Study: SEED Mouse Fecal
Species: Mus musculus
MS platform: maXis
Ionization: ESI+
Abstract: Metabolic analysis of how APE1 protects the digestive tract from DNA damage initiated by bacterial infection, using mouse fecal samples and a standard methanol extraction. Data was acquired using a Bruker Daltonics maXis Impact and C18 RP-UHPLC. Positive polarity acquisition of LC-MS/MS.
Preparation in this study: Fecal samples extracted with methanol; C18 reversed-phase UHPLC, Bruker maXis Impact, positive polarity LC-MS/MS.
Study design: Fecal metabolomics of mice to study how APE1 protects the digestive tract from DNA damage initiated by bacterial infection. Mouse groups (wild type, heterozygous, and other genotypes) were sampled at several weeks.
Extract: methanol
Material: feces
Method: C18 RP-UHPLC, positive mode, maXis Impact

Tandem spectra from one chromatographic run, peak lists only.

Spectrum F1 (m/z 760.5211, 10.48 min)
115.0764=1 117.0923=1 157.1220=1 175.1352=1 233.1768=1 446.2879=1 504.3289=1 711.8203=1 758.9974=2 760.5189=100

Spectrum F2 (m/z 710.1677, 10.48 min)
388.2462=18 389.2524=19 447.2964=25 505.3365=19 563.3787=19 621.4208=19 706.4761=83 706.8094=100 707.1432=63 707.4776=29

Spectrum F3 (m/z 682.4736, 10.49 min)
117.0927=2 175.1350=1 389.2563=1 447.2978=1 505.3430=1 621.4285=1 678.9537=3 679.2046=2 679.4594=2 682.4715=100

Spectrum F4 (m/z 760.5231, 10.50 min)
117.0921=1 157.1235=1 175.1345=1 233.1774=1 432.2768=1 447.2981=1 519.3374=1 737.5137=1 759.0035=1 760.5218=100

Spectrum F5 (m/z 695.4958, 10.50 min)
117.0923=71 389.2563=68 424.2787=90 438.2930=67 447.2974=100 467.3160=67 482.8214=68 511.3413=73 621.4258=69 679.4713=85

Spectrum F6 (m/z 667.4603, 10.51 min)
108.0866=2 115.0766=2 117.0923=3 175.1353=2 389.2550=3 438.2915=2 447.2987=3 505.3390=2 563.3818=2 667.4597=100

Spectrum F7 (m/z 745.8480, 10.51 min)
117.0928=1 157.1245=1 175.1347=1 446.2894=1 453.2962=1 696.8116=1 697.1462=1 697.4826=1 709.4754=1 745.8455=100

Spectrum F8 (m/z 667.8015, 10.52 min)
117.0923=2 175.1352=2 389.2566=2 409.2723=2 438.2934=2 447.3006=3 505.3434=3 563.3851=2 621.4296=2 667.7975=100

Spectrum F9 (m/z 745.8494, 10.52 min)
99.0831=1 117.0928=1 157.1241=1 175.1356=1 389.2573=1 447.2991=1 482.3176=1 505.3440=1 526.3519=1 745.8479=100

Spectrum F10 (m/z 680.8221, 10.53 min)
117.0929=22 389.2570=20 431.2866=18 438.2946=18 447.2993=26 621.4282=20 678.4530=70 678.7047=100 678.9553=82 679.2059=45

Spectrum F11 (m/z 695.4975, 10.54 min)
424.2794=23 447.2965=22 505.3433=23 679.4697=23 692.1435=21 692.9633=61 693.2159=100 693.4662=66 693.7179=33 693.9686=24

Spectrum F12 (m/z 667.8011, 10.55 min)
117.0933=1 380.2526=1 389.2585=2 409.2732=2 438.2959=1 447.3013=2 467.3170=2 563.3866=1 621.4325=1 667.7996=100

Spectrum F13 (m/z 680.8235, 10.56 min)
389.2582=27 409.2735=29 447.3003=30 460.3065=24 505.3448=27 621.4271=27 678.4549=67 678.7056=100 678.9572=88 679.2084=52

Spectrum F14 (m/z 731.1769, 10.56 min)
99.0825=1 115.0771=1 117.0932=1 175.1359=1 447.2992=1 475.3114=1 682.1375=1 682.4775=1 682.8112=1 731.1737=100

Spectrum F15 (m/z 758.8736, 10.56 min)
117.0936=45 175.1357=31 389.2570=30 447.2997=36 461.2987=30 490.3199=38 679.4740=32 755.1822=93 755.5164=100 755.8491=54

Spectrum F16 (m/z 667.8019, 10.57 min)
380.2529=1 389.2587=1 409.2747=1 438.2971=1 447.3021=2 467.3186=1 505.3455=1 563.3878=1 621.4323=1 667.8013=100

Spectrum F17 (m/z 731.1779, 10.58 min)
117.0935=1 175.1358=1 446.2932=1 447.3005=1 504.3358=1 505.3440=1 563.3877=1 621.4293=1 679.4726=1 731.1757=100

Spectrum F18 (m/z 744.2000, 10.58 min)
117.0930=32 438.2950=25 447.3024=28 468.3083=26 497.3317=29 621.4308=26 740.5068=100 740.8431=83 741.1752=60 741.5068=30

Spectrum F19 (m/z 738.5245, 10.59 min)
117.0934=75 175.1363=68 381.2444=67 410.2651=78 439.2866=95 447.3023=63 468.3078=100 497.3288=86 526.3513=78 682.4738=80

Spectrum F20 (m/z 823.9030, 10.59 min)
99.0823=1 115.0775=1 117.0927=1 133.0881=1 175.1357=1 775.2023=1 822.2479=3 823.9014=100

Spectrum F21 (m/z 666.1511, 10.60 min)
380.2537=60 389.2593=99 409.2769=75 438.2967=87 447.3033=100 467.3198=80 496.3398=73 505.3456=87 563.3906=84 621.4324=80

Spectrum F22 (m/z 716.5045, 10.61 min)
117.0935=2 175.1368=1 424.2805=1 447.3037=1 667.4697=1 667.8018=2 668.1391=2 679.4757=1 714.9824=7 716.5023=100

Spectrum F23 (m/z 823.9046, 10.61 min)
99.0833=1 117.0937=1 157.1252=1 175.1362=1 467.3214=1 505.3327=1 679.4736=1 808.8934=1 822.2503=3 823.9044=100

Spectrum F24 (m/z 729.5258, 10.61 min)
117.0933=39 446.2926=30 447.3029=33 475.3173=33 725.8340=59 725.9873=34 726.1686=70 726.2381=46 726.4966=100 726.7423=33

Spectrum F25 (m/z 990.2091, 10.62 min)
117.0942=1 175.1376=1 447.3017=1 563.3881=1 621.4333=1 679.4741=1 737.5182=1 795.5600=1 853.5992=1 990.2092=100

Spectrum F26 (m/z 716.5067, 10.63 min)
117.0941=1 175.1370=1 389.2619=1 395.2620=1 447.3053=1 453.3045=1 505.3474=1 667.8044=1 714.9865=3 716.5053=100

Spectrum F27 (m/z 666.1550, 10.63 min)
380.2561=68 389.2616=72 409.2756=74 438.2997=83 447.3048=100 467.3203=78 496.3434=59 505.3473=79 563.3925=71 621.4365=77

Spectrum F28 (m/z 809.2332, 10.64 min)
99.0835=1 117.0955=1 133.0893=1 157.1256=1 175.1376=1 505.3405=1 809.2328=100

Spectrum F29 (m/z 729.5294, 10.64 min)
117.0944=28 446.2974=26 447.3051=28 475.3192=26 504.3401=30 679.4777=31 725.8384=66 726.1708=74 726.2415=34 726.5040=100

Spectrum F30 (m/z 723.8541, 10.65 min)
117.0942=76 388.2553=76 409.2774=73 417.2763=97 446.2964=97 447.3053=94 475.3185=81 504.3410=85 667.4720=92 667.8063=100

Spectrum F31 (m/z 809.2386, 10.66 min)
99.0841=1 117.0954=1 157.1277=1 175.1390=1 505.3435=1 563.3807=1 621.4295=1 679.4760=1 737.5244=1 809.2385=100

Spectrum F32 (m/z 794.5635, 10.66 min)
99.0841=1 117.0954=1 157.1274=1 175.1390=1 745.8644=1 794.5624=100

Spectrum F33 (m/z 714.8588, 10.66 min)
117.0950=85 389.2647=90 424.2856=92 438.3035=84 447.3091=100 453.3082=90 482.3293=88 505.3527=86 667.8091=93 679.4835=99

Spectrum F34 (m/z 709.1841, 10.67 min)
117.0951=80 395.2641=83 409.2818=81 419.2759=66 424.2873=89 438.3010=76 447.3105=71 453.3085=100 482.3313=88 511.3517=80

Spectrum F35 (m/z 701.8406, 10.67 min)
117.0951=2 157.1276=1 175.1391=2 389.2664=1 438.3027=1 447.3064=2 505.3537=1 563.3958=1 679.4848=1 701.8351=100

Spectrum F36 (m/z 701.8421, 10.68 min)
117.0959=2 175.1401=2 389.2675=1 402.2762=1 431.2970=1 433.2955=1 438.3057=1 447.3112=1 679.4890=1 701.8395=100

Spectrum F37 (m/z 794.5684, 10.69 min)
117.0957=1 157.1281=1 175.1401=1 438.3033=1 454.3005=1 512.3475=1 794.5679=100

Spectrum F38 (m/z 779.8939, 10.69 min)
99.0849=1 115.0798=1 117.0959=1 133.0905=1 175.1405=1 519.3508=1 731.1920=1 779.8914=100

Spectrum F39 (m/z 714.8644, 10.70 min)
117.0953=68 409.2847=85 424.2886=94 447.3099=100 453.3110=79 482.3327=79 505.3547=77 621.4436=73 679.4907=76 709.4987=81

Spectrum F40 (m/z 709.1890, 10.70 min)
117.0962=64 395.2675=59 409.2825=77 424.2896=73 438.3039=59 447.3130=53 453.3126=100 482.3338=63 496.3482=49 511.3544=69

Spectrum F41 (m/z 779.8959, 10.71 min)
117.0964=1 157.1294=1 175.1410=1 461.3111=1 490.3372=1 779.8953=100

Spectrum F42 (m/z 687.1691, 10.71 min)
117.0965=2 175.1404=1 389.2677=2 438.3080=2 447.3126=2 467.3307=2 505.3603=2 621.4527=2 679.4939=2 687.1666=100

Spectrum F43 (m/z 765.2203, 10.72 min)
117.0962=1 716.1836=1 716.5196=1 716.8513=1 762.5345=3 762.7848=4 763.0336=4 763.2849=3 763.5375=1 765.2190=100

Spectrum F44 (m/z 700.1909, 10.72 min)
117.0967=78 389.2697=82 409.2840=76 431.2996=96 438.3077=93 447.3129=96 460.3214=100 563.4023=77 621.4457=79 679.4897=93

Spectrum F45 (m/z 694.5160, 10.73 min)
117.0963=44 402.2782=55 409.2851=49 431.2999=50 438.3057=38 447.3129=39 460.3209=54 467.3291=38 489.3424=44 692.9846=100

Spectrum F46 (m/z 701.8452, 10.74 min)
117.0970=1 389.2686=1 431.3025=1 433.2975=1 438.3079=1 460.3234=1 489.3450=1 518.3679=1 679.4935=1 701.8442=100

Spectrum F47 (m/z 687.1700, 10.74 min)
389.2704=1 409.2862=2 438.3091=1 447.3159=1 467.3315=1 505.3583=1 563.4058=1 621.4493=1 679.4943=1 687.1680=100

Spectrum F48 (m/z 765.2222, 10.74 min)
117.0965=1 175.1406=1 438.3083=1 447.3119=1 762.5352=1 762.7867=2 763.0374=2 763.2859=1 763.5354=1 765.2217=100

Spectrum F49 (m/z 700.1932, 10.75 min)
380.2648=86 389.2695=71 409.2868=79 431.3000=78 438.3085=100 447.3143=81 460.3234=75 505.3606=69 621.4473=70 679.4937=69

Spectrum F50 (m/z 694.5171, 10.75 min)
402.2790=39 409.2869=43 431.3006=52 433.2978=42 438.3080=44 447.3150=42 460.3231=56 467.3311=50 489.3469=40 692.9861=100

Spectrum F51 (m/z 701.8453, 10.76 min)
409.2867=1 431.2997=1 438.3091=1 447.3152=1 460.3246=1 467.3328=1 489.3424=1 563.4055=1 679.4931=1 701.8445=100

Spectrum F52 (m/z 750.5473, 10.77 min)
117.0967=1 175.1413=1 389.2671=1 417.2858=1 447.3171=1 621.4484=1 701.5084=1 701.8436=2 702.1801=1 750.5454=100

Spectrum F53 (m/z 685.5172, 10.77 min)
389.2707=47 409.2873=51 438.3106=51 447.3150=49 467.3327=43 679.4932=44 681.9809=62 682.2314=87 682.4819=100 682.7323=53

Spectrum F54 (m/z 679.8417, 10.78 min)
380.2645=69 389.2706=63 409.2873=96 438.3088=100 438.8105=47 447.3148=79 467.3313=80 496.3535=60 505.3591=51 525.3753=50

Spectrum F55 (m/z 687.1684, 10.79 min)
389.2692=1 409.2871=1 438.3088=1 447.3156=1 467.3300=1 496.3533=1 505.3591=1 621.4485=1 679.4911=1 687.1680=100

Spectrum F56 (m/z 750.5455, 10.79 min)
117.0967=1 175.1418=1 446.3067=1 447.3146=1 475.3296=1 505.3596=1 563.4018=1 701.8434=1 702.1765=1 750.5446=100

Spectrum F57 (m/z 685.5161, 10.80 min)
389.2692=62 409.2864=79 438.3084=78 447.3144=86 467.3301=72 505.3602=69 621.4487=59 679.4934=86 682.2296=87 682.4820=100

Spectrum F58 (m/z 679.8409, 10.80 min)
380.2647=68 389.2706=52 409.2857=89 438.3085=100 447.3149=72 467.3309=90 496.3532=77 496.8540=44 505.3587=49 525.3759=45

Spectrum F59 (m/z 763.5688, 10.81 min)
117.0966=49 438.3070=51 439.3001=50 496.3510=51 497.3444=50 505.3574=47 526.3668=53 759.8759=100 760.2115=68 760.5444=58

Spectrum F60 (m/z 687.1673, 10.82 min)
389.2686=1 409.2861=1 438.3080=1 447.3139=1 467.3312=1 496.3520=1 505.3590=1 621.4474=1 679.4922=1 687.1668=100
